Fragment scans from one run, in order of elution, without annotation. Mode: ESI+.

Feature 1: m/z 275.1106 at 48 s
86.060 3
89.061 13
90.948 4
141.016 3
175.949 4
182.895 4
195.926 3
205.013 3
217.097 13
221.901 5
228.946 4
229.073 5
237.910 7
246.913 5
252.959 3
259.119 5
262.899 4
270.991 3
275.110 100

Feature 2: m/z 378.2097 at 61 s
149.022 24
151.018 12
153.001 10
155.147 12
167.983 10
171.009 9
201.992 10
205.063 11
228.215 10
250.013 9
250.069 10
259.173 9
269.083 14
308.281 11
332.845 11
333.184 10
335.192 15
336.166 14
352.869 12
353.182 12
355.193 100
356.205 16

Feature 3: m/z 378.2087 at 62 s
118.976 14
130.980 15
140.993 20
168.020 22
178.926 15
229.058 15
255.069 20
270.869 17
273.080 19
277.873 15
285.105 26
314.847 16
317.922 23
331.129 16
331.206 17
332.183 15
335.162 65
336.184 22
353.182 24
354.195 15
355.196 100
376.248 22

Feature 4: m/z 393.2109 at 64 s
149.026 8
165.032 3
168.015 3
171.016 3
193.063 3
208.921 3
227.201 4
233.102 3
257.084 3
307.164 3
310.983 3
320.054 3
325.139 4
329.177 9
333.133 3
335.169 4
336.023 3
339.053 3
347.192 12
348.200 7
365.195 4
393.210 100

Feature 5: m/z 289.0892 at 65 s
115.078 9
116.930 6
156.956 6
165.101 4
175.897 5
180.002 7
184.993 4
204.010 6
204.943 4
212.980 5
213.171 5
224.026 5
227.194 6
231.078 5
239.081 4
246.988 4
266.915 4
282.889 14
284.923 5
286.827 6
287.140 6
289.087 100

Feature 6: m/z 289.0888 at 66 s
83.980 11
84.959 7
92.062 10
95.082 7
109.101 10
119.008 9
129.977 6
139.008 9
154.965 9
166.058 7
184.972 5
209.950 6
227.199 7
234.985 7
239.017 5
266.874 7
267.184 8
268.035 9
271.078 3
287.135 6
289.087 100

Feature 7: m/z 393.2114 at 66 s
134.988 4
141.104 5
149.024 27
151.033 4
159.975 5
170.043 7
176.939 4
181.063 3
189.010 6
206.035 4
223.823 4
229.051 4
306.146 5
327.155 4
333.178 5
335.191 4
347.187 17
352.201 6
364.233 5
365.195 4
372.200 5
393.207 100

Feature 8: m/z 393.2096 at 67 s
113.965 4
120.079 3
130.979 4
149.024 8
150.031 3
226.986 4
268.919 4
277.091 4
296.050 3
301.107 5
301.132 3
303.180 3
329.180 10
336.236 4
345.191 4
347.186 30
348.186 6
349.202 3
356.428 4
365.198 15
373.844 4
393.207 100

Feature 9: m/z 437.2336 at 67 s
127.004 9
139.112 12
141.992 9
162.055 10
186.026 10
196.973 9
205.018 10
208.032 9
257.320 15
310.975 12
312.917 12
332.858 9
350.204 13
370.193 9
372.990 10
388.842 13
392.255 11
398.193 9
409.777 10
415.198 11
434.660 10
437.233 100

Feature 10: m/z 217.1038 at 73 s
106.088 9
111.966 13
172.941 10
185.079 14
198.184 8
217.107 100

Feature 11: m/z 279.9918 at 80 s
91.053 9
103.026 9
105.034 100
106.039 35
119.006 9
139.085 10
149.126 16
163.056 9
165.129 18
168.024 11
203.930 8
211.942 8
213.024 10
223.036 8
223.145 9
231.929 9
233.046 9
233.920 8
251.022 8
269.215 11
271.023 10
279.994 10

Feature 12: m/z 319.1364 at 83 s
81.067 18
88.965 10
89.963 12
105.032 18
134.104 9
164.992 12
171.138 18
189.986 11
197.083 10
207.848 11
211.920 10
213.129 8
221.991 12
228.926 12
251.998 13
254.004 8
261.132 23
268.019 11
269.939 11
292.944 9
297.999 11
319.137 100

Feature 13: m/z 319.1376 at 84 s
81.068 9
90.944 8
95.048 15
105.065 9
133.089 12
169.056 8
180.889 9
189.894 8
195.049 13
209.036 7
236.136 12
238.869 8
252.801 7
254.899 9
254.916 8
266.905 8
267.893 8
273.947 9
277.218 11
294.985 7
297.998 8
319.138 100

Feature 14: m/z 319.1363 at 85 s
87.046 11
153.996 11
171.140 23
179.978 10
213.035 20
234.972 31
236.968 9
245.062 10
246.890 13
248.901 22
273.140 8
295.086 11
303.140 14
317.201 11
317.231 14
319.138 100

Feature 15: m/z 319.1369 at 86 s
87.043 10
97.987 9
105.043 10
150.968 8
167.100 7
168.977 7
173.984 6
195.028 8
197.039 9
206.996 9
260.857 11
262.124 7
270.904 9
272.852 8
275.145 7
276.960 6
279.997 12
296.055 8
303.144 8
312.979 7
317.116 7
319.136 100

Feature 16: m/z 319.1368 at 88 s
97.102 7
107.086 7
130.958 5
132.958 8
137.137 6
159.973 5
163.047 5
171.144 6
188.021 5
197.126 5
200.100 5
255.241 5
258.000 6
261.139 6
264.158 6
286.868 6
297.005 5
299.151 5
303.143 6
317.171 7
317.293 5
319.135 100

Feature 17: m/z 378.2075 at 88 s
119.083 14
139.004 16
144.945 14
147.979 17
159.081 17
165.029 35
210.930 26
215.051 21
215.123 17
223.992 15
239.081 15
263.195 17
275.156 16
330.850 16
331.138 18
334.176 25
335.166 45
345.845 15
352.874 16
353.174 37
355.197 100
356.199 31

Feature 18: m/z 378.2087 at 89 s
136.977 12
146.003 9
152.958 10
180.999 19
195.044 9
199.043 11
227.030 14
227.199 9
231.046 10
263.897 11
288.206 12
302.067 9
309.079 11
313.137 11
335.167 35
337.187 14
341.241 11
349.184 9
352.838 9
355.194 100
356.197 29
361.140 11

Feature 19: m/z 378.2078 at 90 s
115.954 13
133.084 13
166.003 12
191.052 17
210.033 11
227.199 23
229.003 11
241.049 13
275.058 13
283.182 11
285.112 19
295.940 16
307.019 12
317.026 12
334.161 13
335.084 20
335.166 79
337.185 22
353.188 25
355.193 100
356.202 17
376.164 12

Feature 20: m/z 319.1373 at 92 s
81.069 4
84.960 4
134.992 5
155.970 5
160.040 3
163.003 4
191.999 4
209.012 3
233.884 5
235.043 3
242.967 5
252.999 5
256.907 6
261.123 4
266.902 4
271.174 5
290.966 4
300.260 4
303.149 3
312.892 5
315.067 5
319.137 100

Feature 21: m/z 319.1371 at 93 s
81.070 8
86.101 5
111.115 7
120.969 11
125.080 5
152.997 6
192.897 11
198.889 7
198.971 6
205.013 6
214.996 6
226.903 7
230.876 6
232.176 10
236.842 8
266.917 6
273.186 8
273.853 7
275.954 12
296.863 6
302.099 8
319.136 100

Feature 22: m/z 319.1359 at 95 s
83.084 10
119.089 16
162.963 8
163.149 7
182.162 9
192.913 9
216.870 9
216.964 8
225.223 7
266.842 8
273.134 9
273.843 8
275.108 18
286.877 6
296.889 11
296.956 8
303.140 8
304.017 7
312.800 7
317.221 6
317.286 9
319.133 100

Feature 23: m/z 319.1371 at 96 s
81.069 11
83.084 9
98.971 6
105.068 10
132.927 9
146.939 10
175.027 6
181.050 10
196.064 10
212.983 8
219.135 13
225.149 6
262.134 8
266.049 7
267.889 11
281.059 10
295.877 10
296.986 8
297.145 11
303.142 17
305.873 8
319.139 100

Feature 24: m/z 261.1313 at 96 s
83.083 10
86.949 4
88.073 9
135.967 13
159.962 7
179.926 8
226.980 12
236.058 8
236.913 8
248.174 6
261.129 100

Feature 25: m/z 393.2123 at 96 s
112.958 2
149.022 7
161.007 2
165.032 2
179.050 2
223.061 2
228.189 2
269.087 2
283.095 2
309.085 2
311.169 3
325.148 2
329.181 5
335.170 6
347.186 24
348.191 3
355.182 2
361.097 2
363.195 2
365.200 6
391.199 2
393.210 100

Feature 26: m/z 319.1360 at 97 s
81.072 5
95.083 5
109.147 5
115.041 10
129.981 5
145.096 4
159.067 6
192.910 10
193.081 7
204.951 5
210.916 5
216.122 7
235.981 6
242.139 7
254.890 3
259.111 6
261.133 4
274.842 5
317.118 5
317.162 6
317.218 4
319.138 100

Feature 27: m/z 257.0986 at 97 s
97.095 6
107.067 3
124.012 5
168.995 5
173.004 4
178.997 8
199.029 5
206.870 6
219.057 7
220.001 6
229.034 5
240.152 18
245.065 8
251.047 9
257.099 100

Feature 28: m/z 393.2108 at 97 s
88.967 2
134.990 2
149.023 3
165.041 2
176.005 2
189.997 2
205.020 2
207.038 2
245.104 2
256.977 2
260.814 2
325.146 4
329.178 6
347.184 13
348.192 3
354.156 2
358.835 2
358.944 2
365.198 3
369.995 2
370.183 2
393.209 100

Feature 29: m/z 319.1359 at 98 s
116.980 12
124.118 10
164.999 7
202.885 9
203.091 10
244.850 7
244.911 4
251.846 13
255.228 17
255.890 11
261.132 12
271.100 12
285.891 8
287.139 8
294.886 11
305.039 12
309.161 8
315.061 11
317.200 9
319.139 100

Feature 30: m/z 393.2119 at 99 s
141.000 2
149.021 4
174.990 2
179.034 2
212.015 2
231.069 2
233.097 2
277.041 3
327.158 2
327.189 2
329.172 6
330.178 2
345.193 2
345.363 2
347.190 23
359.267 2
365.199 4
370.204 4
371.184 2
391.230 2
391.669 2
393.208 100

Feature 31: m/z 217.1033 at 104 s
83.050 11
96.938 8
105.040 12
113.963 9
114.971 8
124.996 15
132.996 12
144.080 26
147.971 22
155.088 9
192.969 11
217.105 100

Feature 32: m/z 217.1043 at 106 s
131.972 10
144.079 34
162.082 4
170.107 14
192.956 12
201.107 8
217.106 100

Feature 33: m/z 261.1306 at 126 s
84.079 8
100.968 7
105.070 8
129.056 10
148.947 6
167.074 8
190.131 18
201.097 10
227.958 10
237.007 10
237.031 9
237.948 8
254.950 12
256.924 5
259.115 10
261.131 100

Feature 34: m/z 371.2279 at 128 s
81.056 9
89.059 100
95.090 12
129.057 40
130.056 13
133.084 99
147.066 25
148.075 9
177.109 36
205.088 9
239.155 10
240.153 9
252.909 11
263.923 12
272.139 11
305.156 9
323.114 19
327.201 11
339.017 12
341.213 10
369.245 10
371.232 52

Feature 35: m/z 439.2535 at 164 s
80.053 5
87.043 17
89.059 100
90.062 5
102.069 4
111.073 5
124.081 9
133.084 70
144.078 24
146.092 7
155.097 16
166.089 12
177.111 46
188.104 11
221.137 10
265.167 5
283.174 10
437.238 61

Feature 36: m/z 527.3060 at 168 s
80.052 6
87.043 13
89.059 100
90.063 8
102.067 4
103.037 11
124.080 9
131.069 6
133.085 99
134.087 10
144.076 28
155.099 11
166.090 22
177.112 58
188.105 17
199.128 5
210.119 4
221.141 11
283.173 7
447.302 3
524.265 4
525.290 83

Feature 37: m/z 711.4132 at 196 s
89.059 3
119.087 2
133.084 4
143.104 4
144.109 1
145.098 2
149.134 2
177.113 3
193.049 2
221.137 2
349.180 2
352.205 2
391.195 1
398.188 2
429.118 2
430.121 1
437.233 2
701.404 1
708.477 1
709.308 2
709.378 7
711.412 100

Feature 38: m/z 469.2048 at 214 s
79.053 3
89.060 4
133.085 3
143.036 3
145.050 4
147.115 20
148.120 4
205.160 3
225.005 6
287.158 3
347.185 5
407.204 28
408.203 5
409.182 10
467.148 3
467.225 100
469.207 57

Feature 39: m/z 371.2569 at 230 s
83.048 14
129.055 22
131.087 15
133.099 19
143.085 22
145.101 55
147.117 100
159.119 24
161.132 14
182.109 17
184.122 14
199.148 23
211.148 19
213.164 24
225.166 17
307.240 17
325.251 79
326.250 22
335.240 19
353.246 25
354.251 17
371.253 79

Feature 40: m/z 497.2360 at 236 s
79.054 2
89.059 3
91.055 2
93.069 2
105.071 2
119.086 3
121.099 2
133.084 2
171.138 22
175.148 3
230.210 4
317.178 2
375.214 5
377.188 3
435.233 12
436.240 2
437.216 15
438.222 3
448.149 3
494.250 2
495.257 43
497.236 100

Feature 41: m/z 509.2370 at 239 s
93.073 4
95.086 6
145.100 5
149.106 5
151.094 4
165.088 7
171.139 11
173.101 5
185.161 4
200.160 5
213.154 5
227.191 6
249.217 4
277.105 5
326.209 5
329.180 6
389.190 9
421.292 6
449.220 12
450.218 5
460.170 7
509.237 100

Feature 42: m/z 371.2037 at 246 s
79.056 5
81.069 8
89.059 5
97.101 4
107.085 4
120.095 5
121.100 5
123.116 6
127.115 4
129.054 4
133.086 4
137.137 5
147.117 8
162.134 7
189.133 4
251.196 4
328.198 8
329.197 4
346.214 7
348.219 4
355.255 5
371.204 100

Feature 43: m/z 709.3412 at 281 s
91.053 3
121.101 3
131.083 4
297.242 7
409.233 8
469.258 11
470.267 3
529.276 10
589.304 7
649.319 7
705.450 4
706.439 7
707.420 100
709.340 49

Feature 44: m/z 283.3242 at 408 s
79.072 26
81.088 41
83.101 33
85.118 40
95.104 39
97.120 38
109.124 27
111.105 30
111.138 28
121.128 59
123.143 27
125.124 32
135.147 58
153.159 45
163.183 44
167.181 45
191.222 30
209.231 33
223.257 27
247.294 100
265.311 46
283.325 63

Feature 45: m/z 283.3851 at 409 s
81.105 72
83.086 15
88.085 20
91.096 15
93.110 58
95.126 100
97.105 57
109.145 37
111.129 73
112.129 17
115.125 26
121.153 50
125.150 52
129.149 15
135.173 25
139.170 34
143.166 17
149.194 57
153.199 39
157.187 41
167.214 30
172.218 19

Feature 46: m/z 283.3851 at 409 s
81.105 100
93.108 73
95.127 71
97.105 30
102.135 60
107.131 57
109.145 53
111.127 58
119.137 37
121.154 65
125.150 61
129.139 34
135.173 95
139.169 30
149.196 75
153.193 64
157.168 25
159.084 46
167.214 44
189.210 36
199.257 33
220.183 26

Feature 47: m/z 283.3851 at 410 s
79.085 19
81.107 42
83.120 96
88.114 20
93.108 44
95.126 40
96.129 30
97.103 28
101.101 21
107.129 82
109.148 41
111.129 44
121.154 100
122.159 31
125.149 49
135.174 69
139.172 81
143.169 19
153.190 60
154.199 32
167.215 25
168.218 19

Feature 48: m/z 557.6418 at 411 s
81.103 2
87.081 2
89.098 2
95.126 1
109.146 1
110.150 1
131.141 1
133.143 4
135.176 1
161.200 1
221.232 1
287.264 1
554.568 1
554.626 1
555.092 1
557.641 100

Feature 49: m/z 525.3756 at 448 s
81.070 1
84.079 1
95.088 1
161.133 1
171.142 1
227.199 1
228.205 1
312.297 1
522.462 1
522.596 1
523.466 1
525.376 100

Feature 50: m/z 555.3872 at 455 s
89.060 1
133.090 1
227.201 2
311.294 1
509.377 1
535.456 1
553.410 1
555.386 100

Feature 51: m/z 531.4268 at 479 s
81.069 3
143.016 3
171.139 52
172.140 4
199.170 91
200.173 9
227.200 100
228.204 12
255.232 52
256.236 7

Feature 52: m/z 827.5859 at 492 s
171.138 6
227.201 25
228.204 5
283.264 6
309.280 6
824.646 5
825.642 100
827.585 58

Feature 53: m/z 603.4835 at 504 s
171.138 15
199.170 11
227.201 100
228.204 14
255.232 11
283.263 16

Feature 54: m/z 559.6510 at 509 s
171.198 4
199.239 10
227.279 100
228.283 13
255.320 9

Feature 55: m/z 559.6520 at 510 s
171.198 24
199.238 10
227.279 100
228.282 10
255.321 8

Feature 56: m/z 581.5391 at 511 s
79.078 3
85.115 2
95.101 2
110.125 2
117.112 7
133.107 2
135.140 4
136.140 2
175.163 9
195.167 2
227.243 6
229.248 3
255.278 11
259.187 2
263.284 4
265.304 2
309.338 3
401.482 5
578.533 2
578.621 3
579.635 4
581.538 100

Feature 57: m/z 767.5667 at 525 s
171.138 5
199.169 7
200.174 2
227.201 33
228.206 6
255.233 31
256.236 8
283.265 2
284.270 1
309.278 3
310.283 2
311.296 9
312.297 2
764.624 15
765.630 8
767.565 100

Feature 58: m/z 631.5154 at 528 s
227.201 100
228.203 16
255.232 99
256.235 17

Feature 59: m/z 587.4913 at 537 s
199.168 5
227.202 93
228.206 14
255.233 100
256.236 12
283.264 8

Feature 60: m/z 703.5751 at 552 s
227.201 100
228.205 14
255.233 79
256.236 11
283.264 92
284.268 16

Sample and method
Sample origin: Homo sapiens
MS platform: maXis
Study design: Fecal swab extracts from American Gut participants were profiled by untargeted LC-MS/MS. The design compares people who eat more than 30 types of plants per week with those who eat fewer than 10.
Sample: material: feces (swab extract); extract: 90% ethanol-water
Dataset: AMG Veg 500 09222016
